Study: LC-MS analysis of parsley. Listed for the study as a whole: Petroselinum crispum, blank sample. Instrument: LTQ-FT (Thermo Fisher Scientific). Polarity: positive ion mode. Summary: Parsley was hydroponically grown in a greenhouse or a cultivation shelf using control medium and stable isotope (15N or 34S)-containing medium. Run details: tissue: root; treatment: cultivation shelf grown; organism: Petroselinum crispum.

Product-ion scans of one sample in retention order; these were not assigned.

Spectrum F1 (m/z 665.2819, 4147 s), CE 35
mz,intensity
330.0771,19
331.2357,14
348.1016,100
371.2097,25
372.3178,11
389.2848,43
403.3225,22
405.1706,13
423.2346,45
474.3060,10
475.3521,33
518.4531,8
544.3143,9
550.2623,32
572.3451,17
573.3832,46
581.4516,14
582.4166,12
590.2752,47
628.5628,7
646.6367,31
647.4944,65

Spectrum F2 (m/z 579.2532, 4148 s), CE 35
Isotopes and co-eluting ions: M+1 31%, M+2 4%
mz,intensity
281.1525,8
300.1084,13
356.1071,6
368.1993,8
385.0989,22
386.2851,8
392.2509,6
394.2290,7
404.3094,8
410.1580,9
411.2315,13
427.2210,11
433.2979,100
434.3250,8
450.2714,12
451.2396,9
519.3622,7
534.3465,10
544.3513,7
561.4861,21
562.3222,78
563.3273,22

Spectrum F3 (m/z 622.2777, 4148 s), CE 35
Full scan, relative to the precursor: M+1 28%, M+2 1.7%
mz,intensity
217.1591,1
251.0827,1
318.2903,1
380.2780,1
475.3416,100
476.3350,26
493.2361,3
604.4495,2

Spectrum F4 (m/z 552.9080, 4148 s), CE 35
mz,intensity
274.1271,19
275.1340,11
277.2440,15
278.2805,24
279.1914,28
376.3237,13
392.3621,23
403.4273,20
404.3596,13
405.3089,100
406.3000,19
410.3045,36
423.1931,26
424.3864,22
451.3520,16
477.4211,18
478.8233,10
487.5643,9
534.2815,27
535.3618,32
536.4278,28
543.4019,12

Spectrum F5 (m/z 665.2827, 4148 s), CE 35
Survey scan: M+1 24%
mz,intensity
227.0736,15
330.0597,17
331.1235,13
348.1581,100
371.2075,23
372.2830,10
389.1876,62
403.3091,45
405.2650,11
423.2538,51
474.5703,15
475.4592,39
535.3641,15
544.3051,22
550.3459,25
562.3088,12
572.2295,20
573.4324,70
590.1187,50
619.2175,15
646.3173,34
647.3225,81

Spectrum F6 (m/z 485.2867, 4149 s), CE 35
mz,intensity
145.0902,18
274.1586,15
297.1937,15
369.8130,10
381.1223,10
403.3867,12
405.4645,11
411.4903,21
416.2515,10
421.3897,12
422.1375,11
435.4191,11
438.6997,13
439.4878,25
447.1259,16
453.2715,14
457.3349,44
461.1873,11
466.4063,20
467.3975,100
475.9464,55
476.9597,66

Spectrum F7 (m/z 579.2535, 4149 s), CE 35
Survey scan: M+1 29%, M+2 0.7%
mz,intensity
281.3201,6
300.0540,15
356.1567,7
368.2460,8
369.1800,5
385.2067,21
386.2563,6
404.3087,9
410.2326,7
411.1685,16
427.2405,9
433.2690,100
434.3118,13
450.2345,15
451.2527,8
475.2783,7
519.2080,7
534.4160,9
544.3325,8
561.4703,17
562.3084,73
563.3235,24

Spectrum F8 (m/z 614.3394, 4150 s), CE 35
mz,intensity
425.4219,13
450.4911,17
456.1571,13
464.1776,10
483.5151,18
539.0169,14
540.4307,14
550.3897,25
555.1048,18
564.3676,14
568.0475,18
569.7695,10
577.9064,26
578.7701,9
581.8471,20
582.5361,13
588.9498,17
591.2571,30
595.4000,83
596.3666,100
597.2726,29
602.8403,10

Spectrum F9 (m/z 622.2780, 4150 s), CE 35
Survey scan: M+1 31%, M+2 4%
mz,intensity
217.1044,1
251.1753,2
475.3478,23
476.3067,100
477.3181,28
493.1310,1
494.1650,4
495.2153,1
605.3541,2

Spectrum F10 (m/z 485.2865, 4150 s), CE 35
mz,intensity
145.0434,14
271.2819,11
299.3473,15
313.3475,10
347.3796,12
355.1772,12
394.4738,22
397.3745,13
403.3515,22
413.2893,12
421.3666,20
424.0434,13
425.3333,16
439.3023,29
441.2477,18
444.1492,24
453.2887,12
457.4377,45
462.4733,11
467.0714,100
468.1382,20
476.0299,62

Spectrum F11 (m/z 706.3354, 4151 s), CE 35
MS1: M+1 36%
mz,intensity
202.0569,12
238.0320,5
249.0972,9
250.0671,4
303.2189,4
326.3509,5
359.3278,36
360.2137,10
367.2379,7
384.2740,4
385.1812,23
386.1993,4
392.4324,4
402.4572,13
559.3176,18
560.3907,28
561.4908,7
577.3331,100
578.4468,60
688.4138,18
689.5085,15
698.1044,5

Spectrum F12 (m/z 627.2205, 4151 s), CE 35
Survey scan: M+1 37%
mz,intensity
323.2886,7
365.2531,7
443.1685,32
461.3199,10
476.3781,7
477.4816,34
478.3286,41
479.3459,100
480.3364,13
488.5491,16
489.1816,7
506.7025,9
537.0010,7
553.4972,7
565.4727,9
581.2615,13
583.3707,6
593.4675,6
599.1790,14
608.3470,26
609.3661,25
617.7715,11

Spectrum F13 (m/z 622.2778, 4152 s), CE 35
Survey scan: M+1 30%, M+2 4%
mz,intensity
217.1748,2
251.1763,1
319.2440,1
381.1033,1
475.5148,34
476.3724,100
477.4183,30
494.1682,5
605.3286,1

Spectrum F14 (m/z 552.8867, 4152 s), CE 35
mz,intensity
162.1141,2
179.0535,5
277.1213,4
278.2106,2
279.1895,4
307.9614,3
320.1729,2
376.2628,2
392.4330,3
403.4237,3
405.2485,100
406.3026,16
410.3616,3
423.1445,48
424.3185,5
477.3674,12
478.5579,3
518.6048,2
534.3597,8
535.4017,9
536.5252,8
543.2841,3

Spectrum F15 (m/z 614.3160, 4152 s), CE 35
mz,intensity
345.3812,17
394.6569,19
461.1821,14
467.2755,27
471.3760,17
485.4827,20
533.3642,19
541.4337,22
550.1746,18
554.2370,31
556.4090,17
561.4139,13
565.0857,13
568.2891,44
569.3232,19
577.3735,20
581.2479,26
582.3469,29
585.2899,15
595.3198,100
596.3982,98
604.3792,31

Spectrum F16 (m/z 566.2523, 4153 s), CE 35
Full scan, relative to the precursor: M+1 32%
mz,intensity
273.0397,10
274.1088,15
275.2651,11
306.1121,17
316.3297,16
324.1763,11
372.2158,10
401.2313,23
402.1906,12
404.2702,16
419.3241,24
437.1558,10
450.4181,11
473.4228,14
474.2241,8
491.0875,10
507.5701,12
521.3784,8
533.3719,16
548.3069,100
549.2752,92
557.7228,18

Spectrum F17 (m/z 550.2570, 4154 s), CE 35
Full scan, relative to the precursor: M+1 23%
mz,intensity
179.0754,2
199.1962,1
242.9944,1
274.1138,7
277.2778,26
308.2377,5
318.2340,2
372.3983,2
403.2782,100
420.1065,1
421.1630,14
475.3397,12
531.1756,2
532.3599,6

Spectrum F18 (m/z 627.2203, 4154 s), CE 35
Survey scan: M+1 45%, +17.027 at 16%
mz,intensity
365.2862,12
368.2020,4
419.7869,6
443.3510,25
461.0121,13
477.3282,53
478.4450,64
479.3674,100
480.3840,18
492.6844,10
506.1432,20
566.6606,7
569.9866,4
591.5386,5
594.9946,6
595.7502,5
596.8135,5
599.4964,4
604.1619,7
608.4241,14
609.4001,19
610.3901,5

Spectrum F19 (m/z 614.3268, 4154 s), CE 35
mz,intensity
303.2357,10
396.0203,9
419.2990,14
425.2935,18
439.3401,8
467.2820,26
485.4467,10
496.2121,9
499.8531,13
526.7357,8
533.4094,12
539.6313,20
541.3071,10
553.4036,13
555.5274,8
567.6259,10
570.3591,22
577.4354,12
581.5359,23
582.4515,27
595.4390,95
596.5005,100

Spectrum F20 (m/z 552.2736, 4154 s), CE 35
mz,intensity
162.0824,2
179.1087,9
233.1688,1
274.2179,1
277.1072,6
278.2596,2
279.2573,2
308.2308,5
404.4948,17
405.2961,100
422.4131,5
423.2715,38
476.2140,4
477.3215,15
533.3539,2
534.3438,6

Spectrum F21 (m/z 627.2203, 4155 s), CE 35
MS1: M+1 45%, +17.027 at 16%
mz,intensity
287.3025,36
365.2169,33
459.4545,25
471.4675,23
477.3299,20
478.2859,20
480.3309,40
481.5109,35
489.0547,43
497.2418,20
525.3989,26
541.1232,25
553.4051,32
568.4755,25
582.3910,24
585.4235,19
591.3433,20
595.2119,35
596.4521,100
609.5012,71
610.4420,88
618.4802,19

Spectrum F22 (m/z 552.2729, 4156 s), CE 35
mz,intensity
161.9456,2
179.0526,7
245.2868,1
277.1049,4
278.1798,2
308.1924,5
320.1463,2
403.2967,3
404.4726,12
405.3894,100
423.2354,42
476.3655,2
477.3121,12
533.4148,1
534.3940,4

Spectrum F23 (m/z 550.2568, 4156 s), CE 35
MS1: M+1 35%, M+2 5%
mz,intensity
179.0341,3
198.9770,1
243.2851,1
274.1263,6
277.2366,18
308.1590,4
318.3458,2
403.3057,100
421.1830,11
475.3645,11
531.6373,2
532.3947,6
533.4815,1

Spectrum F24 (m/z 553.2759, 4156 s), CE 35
mz,intensity
162.0141,3
178.9656,10
180.0840,2
245.2378,1
277.1633,4
278.2981,1
308.0629,5
309.2739,2
320.2729,1
405.3175,100
406.3859,46
423.2151,51
424.3176,18
477.3755,12
478.3754,9
534.5825,3
535.4361,4
536.4235,2

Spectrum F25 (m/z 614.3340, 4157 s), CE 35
mz,intensity
298.3196,13
339.2367,11
366.7433,10
382.2786,11
401.3120,18
420.2607,20
466.5373,10
467.4510,24
485.2732,15
510.6769,10
532.6539,16
533.3347,16
539.3747,15
545.4404,10
570.5679,12
571.3659,13
575.9375,13
577.4000,31
581.8430,23
582.8268,11
595.2723,100
596.2459,92

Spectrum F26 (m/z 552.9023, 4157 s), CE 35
mz,intensity
162.0494,2
179.0840,9
245.2986,2
277.1782,2
308.2180,4
320.3242,2
405.3165,100
406.3287,9
423.1808,52
424.2836,4
477.3182,13
478.3917,1
534.5497,3

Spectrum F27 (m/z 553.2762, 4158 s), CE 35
mz,intensity
162.0120,3
179.0941,10
245.2093,2
277.1815,3
308.1370,5
309.2479,1
320.2139,1
405.3309,100
406.3223,41
423.2016,49
424.2106,15
477.3744,13
478.3785,6
534.4522,1
535.4232,2
536.4427,2

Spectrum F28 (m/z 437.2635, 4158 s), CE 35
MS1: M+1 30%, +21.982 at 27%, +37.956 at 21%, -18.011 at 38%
mz,intensity
239.1540,1
265.1806,2
267.1541,8
283.1263,2
318.1995,1
372.1020,1
372.8028,1
391.2825,1
401.3018,5
419.1937,100
420.2480,3
428.1164,4

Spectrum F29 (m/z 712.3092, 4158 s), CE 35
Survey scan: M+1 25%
mz,intensity
226.0475,3
238.1232,14
256.0646,3
274.0739,37
353.3032,2
370.3416,2
403.3170,71
421.1146,24
467.5203,2
531.4470,3
562.0349,3
565.4145,2
571.2850,1
628.2281,41
652.6530,4
658.4537,13
660.4149,2
666.4039,5
667.6019,1
676.4501,16
693.5904,14
694.3983,100

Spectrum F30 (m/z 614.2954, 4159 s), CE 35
mz,intensity
375.0436,16
379.3791,12
401.2752,15
443.0229,15
453.2612,13
454.2587,13
467.3737,18
484.1483,16
497.1651,13
525.5218,15
533.5700,16
539.3303,14
540.2154,17
549.2262,21
577.3865,47
581.2446,43
582.3349,42
595.3691,97
596.2426,100
597.3439,21
599.2849,22
605.0987,28

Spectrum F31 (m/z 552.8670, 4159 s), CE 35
mz,intensity
161.9579,2
179.0065,8
245.2027,2
277.1854,3
308.2100,3
320.2485,2
405.2928,100
406.3159,6
423.1723,47
424.2433,2
477.3312,12
534.2499,2

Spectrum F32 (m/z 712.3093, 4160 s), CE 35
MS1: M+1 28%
mz,intensity
226.0848,2
238.1060,11
256.0331,6
274.1006,38
343.3960,2
403.3505,77
418.2684,1
421.2043,24
487.1042,1
550.4361,2
628.4074,40
640.3256,2
658.3495,17
666.2834,1
676.2508,18
680.8344,1
693.6957,14
694.3770,100

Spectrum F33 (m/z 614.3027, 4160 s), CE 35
mz,intensity
295.2877,11
364.2963,12
452.8258,14
467.2617,16
485.2579,11
533.3686,30
536.3538,11
539.3403,15
540.5103,11
551.0234,15
553.2833,22
554.1138,11
559.3487,22
569.3515,9
574.6082,10
577.6039,18
578.3914,14
581.2322,61
595.1691,100
596.3260,97
597.1616,19
605.0168,17

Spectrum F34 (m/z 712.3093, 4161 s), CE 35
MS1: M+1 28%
mz,intensity
226.0919,3
238.0490,8
239.1325,1
256.0452,5
274.0635,30
275.0903,1
318.3442,1
403.3359,57
404.3775,9
421.1475,19
422.2154,2
547.2094,1
628.3094,27
629.4480,7
652.5967,1
658.2745,13
659.4022,5
676.1250,12
677.4033,4
694.2581,100
695.4086,31
696.5615,1

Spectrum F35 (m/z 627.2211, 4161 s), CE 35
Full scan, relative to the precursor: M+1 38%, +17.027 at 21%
mz,intensity
339.3790,17
365.2064,27
439.3717,13
443.1739,13
463.0347,20
467.4750,50
471.1820,22
477.7728,19
480.3249,61
486.0914,17
488.5042,15
489.5605,21
507.2665,22
553.3224,16
566.4904,12
578.6257,12
583.3990,31
596.2421,100
609.3017,49
610.4569,19
613.0052,18
614.6349,12

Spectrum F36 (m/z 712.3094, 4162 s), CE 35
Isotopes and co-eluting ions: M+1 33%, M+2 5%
mz,intensity
226.0033,1
238.0174,9
239.1175,1
256.0956,3
274.0234,29
275.0771,4
343.1831,1
403.2889,59
404.3516,11
421.1713,19
422.2610,5
628.2965,27
629.1904,9
653.7054,1
658.3105,14
659.4324,5
676.2061,13
677.3419,3
694.3002,100
695.2977,45

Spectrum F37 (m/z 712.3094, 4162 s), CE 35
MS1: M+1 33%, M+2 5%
mz,intensity
238.1562,7
274.2340,19
275.1662,11
308.1479,66
403.3344,23
404.3529,33
405.3424,19
407.3672,14
421.1630,8
422.1660,14
423.0521,7
567.3151,19
585.2662,21
629.3257,15
630.2637,14
639.4583,9
659.5158,10
677.2001,10
678.3609,10
694.6319,9
695.2995,100
696.3725,68

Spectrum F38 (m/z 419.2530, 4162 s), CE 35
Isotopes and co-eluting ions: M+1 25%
mz,intensity
143.9933,8
171.0137,2
187.1572,2
196.0771,5
213.0430,4
239.1154,14
247.3130,2
258.2509,2
259.1675,7
260.1333,2
275.9780,4
277.0333,2
289.2551,3
290.1603,2
356.3649,2
359.3890,2
374.2915,7
383.2580,19
384.3117,17
391.4272,3
401.2901,100
402.3564,49

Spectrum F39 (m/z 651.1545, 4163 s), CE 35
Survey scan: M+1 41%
mz,intensity
184.0503,5
185.1662,1
256.2139,1
271.1878,100
274.2660,1
313.1805,1
403.1300,2
433.2176,4
475.3077,2
491.3231,1
503.4995,2
519.1931,68
520.8312,2
522.0340,1
529.4198,4
530.2963,6
565.0450,2
592.6902,2
607.3326,2
632.6583,5
633.5735,5
641.6665,1

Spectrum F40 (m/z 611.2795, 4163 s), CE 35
mz,intensity
293.2215,3
314.2922,3
393.1944,16
399.2982,12
407.3217,3
417.2689,11
425.1645,7
441.3627,7
443.2499,8
464.3550,7
516.3746,3
530.7404,4
548.3807,6
550.6795,7
557.4582,9
561.4166,5
567.3757,3
574.4003,3
575.4218,41
576.3469,3
593.2911,100
594.4736,4

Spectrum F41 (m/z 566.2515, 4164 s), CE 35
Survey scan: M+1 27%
mz,intensity
179.0935,11
271.1315,23
272.1182,20
273.1707,21
306.0494,48
316.2769,20
324.0554,29
371.2422,11
401.3713,29
404.3230,23
418.7521,11
419.3867,34
433.2095,11
434.2275,16
437.1502,13
473.3177,11
491.4413,16
504.3369,11
547.8548,56
548.5198,100
556.7753,22
557.3766,13

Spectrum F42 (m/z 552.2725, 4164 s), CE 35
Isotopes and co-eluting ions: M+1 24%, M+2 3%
mz,intensity
162.0255,2
164.0455,1
178.9830,5
180.1339,3
181.0720,5
244.9765,1
279.2622,1
304.3047,1
308.0797,1
309.0967,2
310.1599,3
405.3126,17
406.3472,38
407.3343,100
423.1959,7
424.2319,17
425.2565,42
478.4694,5
479.4337,20
536.1572,7
537.4202,2

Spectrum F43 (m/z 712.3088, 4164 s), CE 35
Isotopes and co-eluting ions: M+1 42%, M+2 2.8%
mz,intensity
238.0589,6
256.0594,5
274.0272,15
275.1295,7
308.1218,42
403.2793,18
404.2832,30
405.4034,12
407.3743,7
421.1721,6
422.0680,10
423.2003,3
567.3871,10
585.2916,10
629.2141,23
630.3424,9
659.2839,9
660.4349,4
677.1843,10
678.4820,5
695.2263,100
696.3425,48

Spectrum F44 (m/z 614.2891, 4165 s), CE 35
mz,intensity
345.0310,18
432.2790,14
435.1139,13
444.9260,18
452.6580,19
521.0859,14
525.3769,13
526.3416,14
541.2473,18
552.8624,33
563.4024,29
564.6032,46
568.3813,14
577.1911,23
581.3099,60
582.2188,40
584.8170,15
591.4374,24
594.1704,15
595.3626,70
596.3895,100
604.8932,16

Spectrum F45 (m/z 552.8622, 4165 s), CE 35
mz,intensity
161.9721,2
179.0547,7
245.2305,1
277.2292,3
308.1099,4
320.3201,2
405.3406,100
406.3020,5
423.1974,47
424.3367,2
477.3409,16
478.3912,1
534.2682,1

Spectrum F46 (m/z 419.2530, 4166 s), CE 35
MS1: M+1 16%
mz,intensity
144.0956,6
193.1769,2
196.1019,4
210.1142,2
213.1505,3
225.1014,2
239.1764,16
247.2383,3
259.2358,7
276.2814,4
289.3063,3
324.3177,2
342.2416,2
356.3116,2
359.4214,2
373.2569,6
374.2796,8
383.3583,23
384.3135,14
391.4155,4
401.2951,100
402.2834,57

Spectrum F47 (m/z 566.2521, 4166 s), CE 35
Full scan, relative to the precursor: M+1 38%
mz,intensity
177.0835,6
271.0949,15
272.1154,20
273.1989,10
274.1414,8
275.2889,10
305.9619,31
316.3596,9
324.1510,21
401.4784,14
404.3813,14
419.3771,25
434.1680,11
437.1991,8
473.2935,10
491.2117,7
492.1367,7
500.9431,9
547.3273,17
548.3426,100
556.4055,9
557.1038,7

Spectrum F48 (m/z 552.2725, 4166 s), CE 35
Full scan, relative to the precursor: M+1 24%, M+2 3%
mz,intensity
178.9093,5
179.9537,2
181.0037,6
245.1414,2
279.2076,1
308.1143,3
309.1609,1
310.2048,2
322.2232,2
405.3292,14
406.2963,35
407.3219,100
423.1655,5
424.1497,14
425.2603,36
477.6713,2
478.5510,5
479.3573,15
536.3853,4
537.4026,1
545.0829,1

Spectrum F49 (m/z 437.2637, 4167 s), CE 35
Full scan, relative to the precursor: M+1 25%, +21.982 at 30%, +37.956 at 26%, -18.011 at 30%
mz,intensity
265.1157,1
266.3188,2
267.1556,3
283.0797,4
284.1090,2
345.4046,1
364.1087,2
373.0675,2
392.3845,1
401.2676,5
402.3200,7
419.2935,67
420.3025,100
421.2883,2
429.0595,5

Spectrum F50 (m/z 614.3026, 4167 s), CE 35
mz,intensity
253.1701,10
382.4008,13
426.3289,16
437.3428,24
441.1355,10
467.3143,34
475.3436,16
484.5319,14
525.6490,8
533.3074,18
536.6820,10
549.7563,13
552.4974,16
555.4222,10
563.0999,23
564.3735,23
567.4113,14
581.3134,100
582.3526,31
592.4973,15
595.3610,55
596.4672,76

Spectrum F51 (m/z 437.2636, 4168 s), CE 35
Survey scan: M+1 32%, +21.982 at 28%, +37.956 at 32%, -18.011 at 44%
mz,intensity
239.1890,1
247.2195,1
265.1974,2
267.1713,2
268.1801,1
283.2269,3
284.2492,1
347.0011,1
364.0214,1
379.4446,2
401.3456,4
402.2710,6
419.3085,55
420.2889,100
421.2199,2
428.8631,3

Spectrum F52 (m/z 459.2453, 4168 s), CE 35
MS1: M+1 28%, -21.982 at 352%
mz,intensity
209.1032,2
305.1482,100
397.3390,3
441.2978,27

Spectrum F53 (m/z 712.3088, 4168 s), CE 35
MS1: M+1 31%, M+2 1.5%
mz,intensity
238.1567,6
239.2125,3
256.1876,3
274.0853,17
275.0839,7
308.1124,14
403.2886,20
404.3196,35
405.2894,6
407.3627,2
421.1798,6
422.1614,12
423.1871,2
567.3998,2
585.2088,3
629.2901,25
630.3677,3
659.3464,10
677.2545,12
678.3360,4
695.2751,100
696.3530,24

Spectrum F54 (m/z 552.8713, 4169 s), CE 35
mz,intensity
162.0557,1
179.0794,8
277.1591,3
308.2711,4
320.1093,2
405.3091,100
406.3867,5
423.2000,49
424.2080,2
477.2994,13
534.4348,1

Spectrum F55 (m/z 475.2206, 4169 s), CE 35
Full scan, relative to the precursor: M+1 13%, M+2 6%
mz,intensity
183.2334,2
209.0966,45
233.1045,7
263.0280,6
271.3229,2
275.1120,2
277.0991,2
294.2609,3
303.1978,2
315.1347,3
321.1345,100
337.3140,2
341.3622,2
345.2732,2
354.1090,2
401.3398,2
429.1600,4
442.2854,2
443.2319,2
446.4588,2
457.1987,41
458.4294,2

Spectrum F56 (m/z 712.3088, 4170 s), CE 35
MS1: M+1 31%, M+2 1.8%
mz,intensity
238.0710,4
239.1659,3
256.0856,2
257.1876,2
274.0615,18
275.0659,10
308.1884,11
403.3080,19
404.2830,41
405.4016,4
421.1938,8
422.1647,13
567.3549,2
585.2892,3
629.2827,28
630.3769,4
659.3571,12
677.2987,13
678.3428,3
694.6636,10
695.2743,100
696.2913,20

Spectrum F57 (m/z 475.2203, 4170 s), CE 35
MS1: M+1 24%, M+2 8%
mz,intensity
183.1109,4
209.0951,50
233.2156,5
263.0429,8
303.0444,4
318.1845,3
321.1808,100
344.9630,2
401.2902,5
410.8190,2
415.2975,2
416.2977,2
425.2506,2
429.1900,2
431.2803,2
439.1187,3
443.3140,2
447.3622,2
456.3642,6
457.3407,27
458.5363,2
465.4815,3

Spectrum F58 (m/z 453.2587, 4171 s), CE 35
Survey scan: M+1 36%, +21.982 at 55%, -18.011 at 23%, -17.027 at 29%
mz,intensity
161.0148,8
263.0713,8
265.0323,5
266.0247,3
281.0862,16
283.0879,19
293.2405,2
299.0858,4
309.1218,3
392.3838,3
394.3181,3
395.1280,2
415.2703,4
416.4440,7
417.2664,16
418.2281,6
420.4243,2
421.3883,2
434.4690,21
435.3491,100
436.3429,5
443.9785,4

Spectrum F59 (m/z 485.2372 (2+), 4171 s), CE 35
mz,intensity
276.2034,5
328.2854,1
355.1930,1
394.0838,2
411.2904,9
412.1688,1
413.3958,4
420.7537,1
439.2315,75
440.2316,6
449.4064,1
457.3343,100
466.3482,3
467.2087,30
468.1447,1
475.7105,3
476.6400,3
694.2523,2
821.4891,2
839.7424,1

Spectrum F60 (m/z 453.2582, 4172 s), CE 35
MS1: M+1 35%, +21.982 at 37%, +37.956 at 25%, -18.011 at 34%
mz,intensity
143.9780,3
160.9920,5
187.0560,2
217.0766,2
263.0765,6
265.1447,5
266.1505,3
281.2453,12
283.2137,21
293.2673,3
299.3011,4
388.0868,2
389.2222,4
395.4129,3
407.4608,5
412.1884,2
417.1692,21
418.3201,3
421.4608,2
434.7682,26
435.4013,100
443.8007,4

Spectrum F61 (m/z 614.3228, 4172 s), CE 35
mz,intensity
277.1273,10
384.3370,9
400.2173,11
403.7018,9
426.2927,9
437.2632,18
440.5092,8
467.1434,12
468.9124,9
484.3672,9
485.2834,22
533.5690,12
563.0159,17
563.9493,11
564.5799,20
577.5296,14
578.3141,12
581.3834,100
582.2930,54
595.3055,80
596.3269,92
597.3685,17

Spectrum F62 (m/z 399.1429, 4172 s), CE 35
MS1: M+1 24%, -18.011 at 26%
mz,intensity
134.9465,4
237.2071,3
253.2130,3
270.0749,3
295.3462,4
311.1983,5
321.1854,29
326.2055,3
334.2507,3
339.2802,7
352.3387,10
353.2807,10
354.8490,9
357.7785,5
367.3637,4
371.0456,5
380.2801,31
381.0657,100
381.8619,3
382.7078,4
389.6955,10
390.4416,7

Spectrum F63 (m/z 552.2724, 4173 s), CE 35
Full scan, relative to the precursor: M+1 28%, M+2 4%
mz,intensity
164.0834,1
179.0901,6
180.1397,4
181.0517,4
244.9206,1
279.2009,2
308.1764,2
309.3764,2
310.1978,3
322.2045,1
405.3823,26
406.3445,59
407.3267,100
423.2821,9
424.2503,22
425.2476,37
477.2940,1
478.4293,6
479.3500,15
535.7189,1
536.3656,5
537.4169,2
